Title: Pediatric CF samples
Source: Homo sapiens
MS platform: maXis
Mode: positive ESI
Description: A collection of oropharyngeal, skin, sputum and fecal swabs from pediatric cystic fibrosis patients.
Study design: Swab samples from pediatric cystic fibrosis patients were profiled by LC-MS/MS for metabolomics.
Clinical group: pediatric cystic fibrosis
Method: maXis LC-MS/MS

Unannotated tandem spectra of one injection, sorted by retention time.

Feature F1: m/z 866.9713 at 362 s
140.9960 30
167.0209 27
193.0341 26
215.0279 29
220.9639 27
221.0352 27
305.0481 43
326.9531 25
369.0370 32
391.0573 28
746.9935 36
806.9827 86
808.0255 26
866.9662 999

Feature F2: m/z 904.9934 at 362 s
155.0146 188
157.0293 204
247.0292 196
305.0474 787
323.0491 160
351.0252 177
365.0422 999
366.0466 155
425.0376 473
426.0415 259
485.0377 752
486.0268 204
545.0282 303
605.0234 224

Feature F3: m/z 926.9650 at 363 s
251.0292 11
306.0508 24
365.0468 24
366.0453 30
425.0359 19
426.0415 27
485.0411 15
806.9758 24
807.9877 15
866.9697 150
867.9734 65
868.9725 30
922.5951 17
926.9624 999

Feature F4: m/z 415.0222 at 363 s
91.0077 70
105.0170 21
107.0324 136
117.0138 49
119.0281 999
120.0302 78
135.0152 107
413.0999 24

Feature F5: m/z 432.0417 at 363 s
91.0070 51
104.9811 44
107.0330 342
108.0345 45
117.0130 102
119.0270 999
120.0328 83
128.9943 46
133.0004 57
135.0155 600
148.9887 78
184.9131 45
265.0235 62
279.0207 34

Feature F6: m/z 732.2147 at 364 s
117.0333 586
118.0396 131
133.0220 301
175.0508 569
177.0277 193
233.0684 325
259.0180 132
291.0831 172
316.1368 365
364.9329 154
364.9728 159
389.0159 999
436.9944 239
732.2170 266

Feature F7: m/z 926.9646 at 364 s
305.0475 19
365.0445 16
366.0484 14
425.0349 20
426.0395 42
485.0370 12
486.0471 17
746.9847 12
806.9837 24
807.9820 15
866.9706 147
867.9701 59
923.6044 14
926.9639 999

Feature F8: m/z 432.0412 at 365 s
80.9931 33
91.0082 126
104.9830 30
105.0196 35
107.0324 519
110.9885 48
119.0273 999
120.0297 92
128.9909 47
133.0006 65
135.0159 701
136.0180 74
148.9860 33
221.0183 30

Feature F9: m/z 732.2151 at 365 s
89.0161 194
117.0343 616
133.0229 467
175.0517 999
177.0255 251
189.0193 228
199.0784 188
233.0659 490
316.1357 357
317.1418 144
389.0175 965
390.0210 181
436.9923 503
732.2087 292

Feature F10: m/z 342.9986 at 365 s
104.9810 999
105.0131 42
112.0389 38
132.9646 110
136.8585 57
148.9869 93
154.8564 59
162.9977 148
174.8943 69
176.9688 53
190.8613 75
208.8663 58
209.0783 44
254.9763 39

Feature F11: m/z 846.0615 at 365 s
119.0268 999
135.0170 260
154.9963 118
185.0417 114
281.0097 427
282.0118 104
365.0437 224
415.0207 945
416.0299 247
425.0330 131
436.9913 189
781.9694 147
841.9706 365
842.9763 173

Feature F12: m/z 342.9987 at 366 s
97.0508 53
104.9814 999
105.9842 86
132.9648 151
136.8563 109
148.9878 79
154.8561 106
162.9970 178
172.8608 87
174.8939 164
190.8637 91
208.8711 95
209.0806 52
227.0857 64

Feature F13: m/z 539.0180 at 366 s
95.0395 106
105.0184 469
124.0265 92
133.0329 126
136.9957 150
148.9875 93
155.0304 85
186.9648 999
198.0124 85
246.9608 97
260.9997 136
336.9475 127
537.0307 101
537.0571 128

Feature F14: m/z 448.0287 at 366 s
104.9817 88
130.9844 70
133.0001 63
144.9931 247
148.9882 552
162.9984 117
176.0023 54
189.0020 144
221.0139 791
222.0067 75
239.0159 182
257.0192 297
265.0205 999
266.0221 170

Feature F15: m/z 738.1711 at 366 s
89.0164 69
133.0240 63
177.0303 105
180.9639 61
183.9854 83
227.0245 74
364.9724 68
380.9536 59
381.9679 106
394.9320 176
395.9265 76
436.9949 113
452.9773 88
738.1720 999

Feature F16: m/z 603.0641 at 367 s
125.0345 238
171.0212 210
189.0238 355
227.0227 999
228.0253 145
364.9683 385
365.9698 158
379.0375 163
397.0401 479
398.0450 131
415.0429 535
416.0424 112
567.0577 123
585.0626 109

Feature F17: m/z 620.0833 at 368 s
125.0356 191
189.0225 400
227.0237 999
228.0267 165
245.0256 120
371.0406 121
379.0404 127
380.9577 122
397.0398 758
398.0421 130
415.0442 715
416.0478 207
567.0595 171
585.0607 283

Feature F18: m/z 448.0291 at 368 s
104.9782 102
131.9931 78
133.0014 207
144.9991 196
148.9898 387
162.9980 159
189.0036 77
221.0149 834
222.0179 94
239.0176 330
257.0197 213
265.0214 999
266.0237 239
296.9738 78

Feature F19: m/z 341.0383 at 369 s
104.9806 999
132.9701 96
136.8555 367
154.8609 267
162.9988 504
172.8626 301
174.8905 248
190.8632 696
208.8671 275
209.0771 279
210.0812 142
289.0071 167
289.9971 126
325.0031 131

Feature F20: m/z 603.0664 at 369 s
125.0355 140
153.0181 145
171.0207 116
189.0188 343
227.0223 680
245.0300 134
260.9880 301
364.9698 999
397.0375 317
398.0417 213
415.0461 272
416.0433 118
567.0591 289
585.0575 114

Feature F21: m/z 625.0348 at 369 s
133.0224 226
210.9972 112
221.0306 88
227.0216 237
228.0249 113
310.9879 101
335.0615 156
336.9445 125
399.0411 77
437.0146 633
438.0128 83
623.0138 69
623.0543 103
625.0389 999

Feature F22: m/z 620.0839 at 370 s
189.0239 157
227.0243 862
228.0220 193
245.0231 135
260.9893 267
310.9871 185
335.0638 242
353.0502 155
371.0447 369
380.9559 999
381.9586 231
397.0424 468
415.0434 462
567.0687 234

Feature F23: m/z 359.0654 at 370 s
95.0588 67
105.0054 999
105.0415 61
106.0110 96
120.9967 920
121.9989 66
136.8875 161
154.8937 155
163.0351 446
172.9017 77
179.0265 361
187.1022 71
190.9076 290
208.9131 83

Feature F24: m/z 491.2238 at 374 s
147.1103 122
223.1347 123
253.1033 136
261.1124 216
271.1114 392
369.1875 307
375.1416 177
399.2482 122
431.2426 173
432.2485 161
433.2783 206
434.2871 149
489.3120 164
491.2292 999

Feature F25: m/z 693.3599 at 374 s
133.0803 44
163.0748 31
177.1066 35
179.0670 29
281.2478 29
335.2142 100
337.1042 188
337.2337 49
338.1096 23
357.2787 29
365.1372 24
381.1293 999
382.1318 212
383.1375 24

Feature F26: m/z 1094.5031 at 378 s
357.2155 250
417.2395 438
477.2604 536
537.2830 843
538.2879 398
597.3043 999
598.3106 341
657.3248 661
658.3221 282
717.3463 372
897.4231 404
957.4345 365
1017.4664 359
1094.5006 696

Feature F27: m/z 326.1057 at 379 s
105.0292 671
106.0338 54
149.0560 999
150.0601 74
163.0207 31
181.0292 30
199.0417 137
200.0423 26
207.0487 33
225.0583 140
226.0607 30
227.0540 35
303.0689 116
311.0742 41

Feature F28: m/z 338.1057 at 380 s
95.0767 265
101.0190 269
105.0118 353
105.0305 807
106.0317 332
108.0358 276
131.0440 248
139.0383 342
151.0578 999
152.0686 293
181.0834 262
182.9894 258
186.2216 409
338.1047 918

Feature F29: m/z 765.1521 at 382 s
89.0562 25
133.0845 22
149.0554 114
283.1753 26
307.2593 22
371.0805 23
397.3052 20
451.0359 305
451.1693 21
452.0339 62
469.0453 999
470.0480 192
471.0405 67

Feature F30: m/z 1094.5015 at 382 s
357.2207 378
477.2636 575
478.2613 308
537.2809 788
538.2853 240
597.3045 999
657.3284 786
717.3486 633
777.3612 306
897.4182 459
957.4258 444
958.4294 478
1017.4514 240
1094.5006 513

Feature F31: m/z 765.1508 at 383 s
133.0824 50
149.0556 144
177.1061 38
337.1034 33
371.0796 38
373.2177 21
451.0355 404
452.0395 89
469.0471 999
470.0474 158
471.0497 47

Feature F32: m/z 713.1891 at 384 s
149.0567 88
157.0983 72
177.1096 77
239.0782 63
337.0992 73
371.0776 86
389.0905 69
399.0726 999
400.0771 186
401.0803 51
402.0460 55
417.0839 654
418.0829 169
709.4682 64

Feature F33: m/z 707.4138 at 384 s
105.0285 79
133.0815 66
149.0562 999
150.0582 90
177.1086 58
184.0700 566
285.0647 54
337.1015 116
391.0470 76
395.1078 102
403.0676 55
407.0541 77
408.0566 155
409.0510 219

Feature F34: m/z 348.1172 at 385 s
105.0302 434
106.0320 84
109.0597 78
149.0554 999
163.0759 60
164.0795 72
164.9847 84
187.1449 64
220.9850 64
223.1015 78
233.0677 80
251.0771 95
295.1009 68
314.2257 65

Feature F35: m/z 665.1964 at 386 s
133.0816 25
149.0538 24
177.1073 39
337.1017 999
338.1050 197
339.1084 22
351.0817 65
351.1198 35
353.0766 576
354.0775 84
355.0817 20

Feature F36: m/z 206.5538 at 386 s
95.0445 93
105.0280 999
106.0266 104
123.0500 75
165.0972 76
178.9949 384
184.0021 106
185.0006 84
197.0076 402
199.0114 129
199.0670 109
202.0172 159

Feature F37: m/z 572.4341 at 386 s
117.0861 43
133.0836 79
149.0557 243
171.0980 54
177.1067 49
194.1602 41
227.1237 90
261.1066 550
262.0793 54
313.2672 48
337.1016 999
338.1061 298
369.2241 45
433.1553 35

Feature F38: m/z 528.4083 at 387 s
105.0284 300
106.0319 215
109.1010 221
133.0810 213
149.0565 999
263.0776 392
285.0633 333
301.0940 340
319.1012 613
334.0971 428
475.1035 343
525.1685 520
525.2000 510
526.1793 465

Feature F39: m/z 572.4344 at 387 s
97.0942 35
99.1109 34
107.0795 31
133.0822 54
149.0550 150
150.0595 45
177.1141 42
191.1001 32
261.1060 375
262.1107 63
313.2684 94
337.1028 999
338.1049 141
555.4048 33

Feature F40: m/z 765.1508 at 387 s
133.0814 68
149.0554 78
177.1077 60
227.1977 173
283.1690 38
334.0938 34
337.1020 64
389.0915 36
415.2270 68
451.0363 331
452.0410 56
469.0444 999
470.0500 202
471.0429 76

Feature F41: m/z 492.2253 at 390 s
105.0290 94
149.0560 180
150.0584 38
334.0938 999
335.0961 97
371.0784 63
389.0896 55
475.1050 131
476.1056 25
489.3383 142
490.3429 59

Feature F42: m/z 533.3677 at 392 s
121.0981 37
149.0564 83
150.0591 31
207.0452 36
233.0721 38
233.1914 33
261.1059 120
262.1107 34
305.7538 32
337.1003 51
433.2569 41
531.0009 31
531.3528 73
533.3694 999

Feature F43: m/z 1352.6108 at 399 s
155.0663 354
173.0780 247
205.1020 291
249.1245 217
795.3934 270
855.4094 299
856.4203 206
915.4140 223
975.4658 254
1035.4854 168
1155.5144 177
1215.5435 209
1276.5858 179
1352.6146 999

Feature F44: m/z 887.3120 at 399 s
89.0538 141
117.0823 66
133.0815 266
175.0969 73
177.1085 312
219.1179 58
221.1359 129
309.2745 999
310.2787 139
325.2714 67
353.2173 61
503.2956 54
613.3387 66
887.3049 77

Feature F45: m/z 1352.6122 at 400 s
155.0672 282
205.1028 159
213.1103 211
676.3518 142
796.3928 160
855.4122 473
915.4458 367
975.4510 127
1035.4686 161
1215.5679 141
1216.5453 273
1217.5436 135
1275.5619 237
1352.6155 999

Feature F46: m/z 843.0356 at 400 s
89.0584 115
117.0881 85
133.0818 573
157.0776 108
177.1086 415
221.1322 145
265.2498 96
309.1812 84
309.2753 999
310.2861 187
325.2690 279
326.2866 87
327.2800 90
527.2441 116

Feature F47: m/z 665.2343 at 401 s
133.0816 53
177.1082 30
211.0693 33
309.2771 80
323.1971 45
325.2706 84
335.1239 33
337.1017 683
338.1047 116
345.1787 307
346.1815 38
351.1182 999
352.1222 193
353.1244 32

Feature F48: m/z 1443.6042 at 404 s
155.0666 96
156.0673 76
218.1196 33
381.1782 46
425.2045 35
439.2059 42
581.3386 34
942.4860 40
1362.6165 57
1438.6410 65
1439.6434 83
1440.6523 102
1441.6462 40
1443.6072 999

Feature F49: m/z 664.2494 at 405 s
89.0741 208
133.1116 999
177.1482 883
188.1418 218
199.1669 202
221.1842 406
247.2576 305
265.2216 166
291.2944 455
325.3419 187
337.1766 610
351.1967 892
352.2000 175
451.3298 170

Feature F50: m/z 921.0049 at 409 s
131.1231 76
133.1411 225
175.1700 66
177.1877 147
221.2317 129
291.3556 87
295.8243 54
374.9277 59
912.4826 122
912.9932 111
913.4880 60
913.9935 55
915.4705 58
921.0052 999

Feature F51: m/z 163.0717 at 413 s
77.0326 481
77.0815 33
78.0360 50
95.0419 23
104.9149 34
105.0289 999
106.0312 110
163.0686 26

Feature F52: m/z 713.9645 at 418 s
89.0557 191
131.0651 151
133.0821 999
163.0714 182
165.0869 174
175.0939 231
177.1086 752
219.1200 143
221.1349 368
247.2011 259
281.2453 159
291.2287 600
292.2336 146
335.2570 195

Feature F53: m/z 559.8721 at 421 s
89.0550 384
121.0606 382
131.0648 142
133.0822 999
147.0765 151
165.0869 386
177.1086 701
209.1146 227
221.1356 302
247.2024 685
248.2067 124
273.2193 124
291.2294 494
407.2062 134

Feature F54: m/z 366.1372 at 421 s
81.0260 138
105.0302 706
105.0687 137
127.0808 132
129.0491 114
133.0589 141
149.0582 124
173.0592 112
178.9980 142
197.0069 229
204.1221 158
221.0605 164
243.0897 140
366.1395 999

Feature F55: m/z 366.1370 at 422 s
105.0285 985
106.0311 58
107.0804 76
109.0972 52
111.0531 79
156.0681 55
182.9933 59
200.0409 87
215.0154 87
223.0078 103
238.0401 86
243.0919 65
251.0720 79
366.1388 999

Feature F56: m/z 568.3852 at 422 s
89.0549 77
121.0597 57
133.0814 280
149.0560 999
150.0589 79
165.0883 81
177.1082 225
193.0825 390
194.0866 73
221.1345 76
247.2034 184
291.2294 179
292.2301 48
341.1006 107

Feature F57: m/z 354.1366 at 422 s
105.0288 999
106.0331 108
163.0713 423
164.0725 33
181.0298 53
199.0411 137
221.0637 39
239.0722 74
263.0922 39
303.0666 88
325.0910 35
343.0994 119
344.1044 57
345.1000 44

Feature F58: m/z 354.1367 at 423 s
105.0289 999
106.0331 75
163.0713 494
164.0756 45
199.0418 151
201.0437 29
239.0745 42
281.1018 37
285.0626 28
303.0659 85
304.0731 65
325.0936 45
341.0908 31
343.1032 102

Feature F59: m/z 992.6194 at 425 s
133.0838 89
177.1076 21
232.1277 21
307.2577 87
308.2664 47
691.3121 53
692.3094 53
693.2993 22
971.6434 28
987.6656 31
988.6619 160
989.6758 62
990.6773 27
992.6183 999

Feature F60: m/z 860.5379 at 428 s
89.0544 34
102.0630 21
131.0658 18
133.0822 165
166.0854 29
175.0922 20
177.1086 151
178.1107 31
221.1371 34
269.2420 25
307.2605 328
308.2670 38
857.5720 19
860.5410 999

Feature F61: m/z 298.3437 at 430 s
105.0313 41
105.0663 48
109.0970 42
156.1671 68
158.1865 244
160.9871 43
165.1193 30
175.2056 38
186.2181 204
187.2206 59
191.1008 55
199.0396 26
239.0665 31
298.3433 999

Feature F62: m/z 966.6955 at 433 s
117.0854 46
133.0822 318
175.1317 109
177.1089 323
183.2075 62
221.1358 123
233.1716 67
265.1631 70
271.2664 61
353.2168 54
949.6677 125
950.6650 124
964.7156 94
966.6928 999

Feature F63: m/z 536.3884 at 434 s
105.0292 216
133.0824 153
163.0727 475
164.0752 127
177.1108 167
301.1072 332
362.1259 999
363.1283 190
381.1032 73
399.1087 147
503.1356 484
504.1418 180
521.1488 230
522.1527 89

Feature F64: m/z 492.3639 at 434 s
89.0532 279
105.0270 235
133.0822 999
149.0553 132
177.1086 386
199.1218 136
221.1326 320
265.1597 207
283.1779 130
333.1879 147
362.1271 135
365.1417 126
375.1965 149
441.2725 131

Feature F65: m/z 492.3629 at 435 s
89.0546 415
131.0662 163
133.0824 999
134.0851 139
144.0728 98
175.0903 158
177.1081 674
221.1345 277
222.1427 96
239.1476 115
283.1719 132
315.2838 97
320.1973 103
384.2371 135

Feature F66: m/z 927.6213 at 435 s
89.0558 43
131.0659 34
133.0825 166
177.1072 66
178.1094 27
283.2606 39
307.2620 44
308.2622 22
333.2770 27
906.6377 28
923.6724 100
924.0139 21
924.6705 58
927.6228 999

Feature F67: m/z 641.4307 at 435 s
89.0557 47
117.0869 20
133.0816 102
163.0709 28
177.1093 84
221.1324 37
283.1725 30
283.2607 26
305.2433 42
307.2599 61
365.1338 465
366.1381 67
639.4062 999

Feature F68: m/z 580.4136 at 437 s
89.0542 110
124.0766 125
133.0815 999
177.1095 739
183.2057 124
199.1215 139
221.1354 171
283.1757 119
283.2618 706
284.2632 174
307.2618 213
309.1878 111
365.1395 162
577.4144 120

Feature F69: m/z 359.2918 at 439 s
93.0637 55
95.0796 81
105.0287 999
106.0311 76
107.0820 122
109.0973 51
121.0238 333
121.0972 106
135.1127 96
147.1125 44
149.1288 97
163.0709 350
179.0662 78
359.2916 40

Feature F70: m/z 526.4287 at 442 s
89.0562 84
97.0968 64
104.1030 144
111.1104 46
133.0812 316
177.1079 176
178.1119 42
184.0695 999
185.0723 45
327.1989 129
341.3000 75
509.4048 99
510.4076 52
524.3662 94

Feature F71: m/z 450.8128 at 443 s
89.0562 100
124.0768 98
133.0816 999
149.0561 240
150.0601 87
177.1094 691
188.1001 89
199.0910 93
221.1344 321
239.1454 101
241.2148 220
283.1750 150
289.1591 200
333.1901 116

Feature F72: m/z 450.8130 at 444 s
89.0544 431
133.0818 999
144.0713 183
149.0545 457
177.1089 797
183.2036 189
221.1354 442
241.2146 275
289.1617 286
333.1879 444
377.2161 153
433.1948 151
437.2234 206
437.2470 183

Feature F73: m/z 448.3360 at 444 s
89.0554 324
117.0875 98
131.0642 113
133.0828 999
134.0849 98
149.0563 426
177.1089 398
178.1159 90
221.1351 144
283.1709 142
327.1933 87
333.1861 93
377.2131 99
445.3324 143

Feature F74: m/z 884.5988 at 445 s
89.0565 27
131.0660 21
133.0817 97
134.0894 18
177.1088 56
178.1106 17
221.1340 18
283.2596 99
284.2597 30
309.2757 74
880.6423 52
881.5765 22
881.6500 28
884.5988 999

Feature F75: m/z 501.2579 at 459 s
215.0414 258
233.0532 71
297.0500 51
343.1259 54
345.1420 66
371.1205 166
372.1221 47
389.1312 63
399.1908 130
401.2040 107
427.1856 132
445.1945 382
446.1982 85
501.2572 999

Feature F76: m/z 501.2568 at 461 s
215.0419 204
271.0670 53
327.1339 60
345.1451 75
371.1206 188
372.1292 44
389.1330 48
399.1872 122
401.2112 69
427.1841 130
445.1931 283
446.1944 46
499.3621 48
501.2571 999

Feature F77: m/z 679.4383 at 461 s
89.0543 16
133.0794 45
177.1082 23
184.0726 53
283.2643 16
309.2759 45
311.2891 18
323.2903 21
337.1027 134
365.1344 299
366.1370 64
619.4343 17
677.4756 205
679.4363 999

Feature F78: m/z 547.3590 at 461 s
149.0190 33
179.1793 32
261.1115 62
291.1895 35
329.2061 41
337.1020 154
338.1074 37
381.1371 37
447.2598 33
488.3668 70
503.3247 123
529.3638 57
545.3636 731
547.3621 999

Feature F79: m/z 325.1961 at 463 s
95.0800 56
107.0407 105
131.0347 54
167.0602 54
184.1966 136
186.2167 961
187.2202 176
190.0751 53
191.1734 59
203.1080 80
206.0475 55
239.0927 51
269.1293 126
325.1959 999

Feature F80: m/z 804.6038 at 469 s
89.0555 222
133.0813 888
177.1081 999
184.0688 308
197.2231 253
309.2788 247
311.2889 755
312.2944 279
325.1991 200
445.2300 445
503.2344 435
503.3181 222
787.5728 262
804.6027 650

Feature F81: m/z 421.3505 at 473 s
86.0922 27
89.0540 52
98.9820 36
106.9847 55
109.0938 25
133.0847 29
134.9800 395
152.9918 957
153.9929 28
162.9754 630
171.0025 64
180.9862 999
181.9885 40
198.9962 95

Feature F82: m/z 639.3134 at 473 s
133.0827 65
177.1078 29
255.2302 41
311.2918 59
325.1958 999
326.1973 175
327.1966 29
337.1035 722
337.3015 36
338.1064 141
339.1056 39
427.3511 28
636.4094 40
637.4029 26

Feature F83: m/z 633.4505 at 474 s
90.0569 41
133.0834 52
144.0724 51
149.0567 41
177.1098 106
311.2900 99
326.1992 59
337.1027 147
338.1010 41
373.2202 37
630.2332 90
631.2406 63
631.4191 40
633.4495 999

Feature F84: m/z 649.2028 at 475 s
105.0316 58
133.0838 165
149.0554 421
150.0612 62
163.0682 60
309.2767 61
311.2883 130
337.1040 999
355.2771 108
365.1328 106
527.1675 439
528.1660 91
647.4172 236
649.2020 993

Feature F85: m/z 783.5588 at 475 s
184.0701 75
355.2796 999
356.2827 233
357.2839 39
451.2646 328
452.2690 119
453.2690 26
781.5084 22

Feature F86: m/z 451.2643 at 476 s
93.0653 32
145.0953 25
149.0523 39
152.0793 38
153.0771 23
179.0684 118
180.0730 34
181.0697 48
215.1380 49
239.1562 30
321.1306 36
395.2022 79
437.3439 30
451.2656 999

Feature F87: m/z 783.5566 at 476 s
133.0824 34
184.0705 83
355.2796 999
356.2830 192
357.2869 21
451.2639 277
452.2660 58
453.2691 21

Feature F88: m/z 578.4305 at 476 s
117.0859 76
175.1295 54
177.1099 33
233.1686 36
291.2138 38
311.2885 35
337.1063 28
397.3437 999
398.3469 350
399.3503 40
415.3532 45
416.3578 28
575.4120 370
576.4158 232

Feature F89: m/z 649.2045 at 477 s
105.0290 40
133.0826 26
149.0554 197
150.0584 35
151.0124 13
177.1091 19
311.2947 62
337.1027 287
338.1060 45
365.1322 27
527.1646 51
647.4229 29
647.4600 22
649.2023 999

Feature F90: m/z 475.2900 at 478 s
123.0039 430
124.0075 42
125.0197 54
141.0144 999
159.0243 649
160.0323 52
169.0092 741
170.0121 72
187.0195 871
188.0215 59
197.0022 66
215.0163 178
225.0718 66
243.0823 42

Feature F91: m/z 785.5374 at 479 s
133.0823 48
177.1076 38
184.0704 196
283.2622 60
311.2917 80
355.2800 178
356.2862 52
451.2650 61
497.2707 999
498.2733 279
499.2780 46
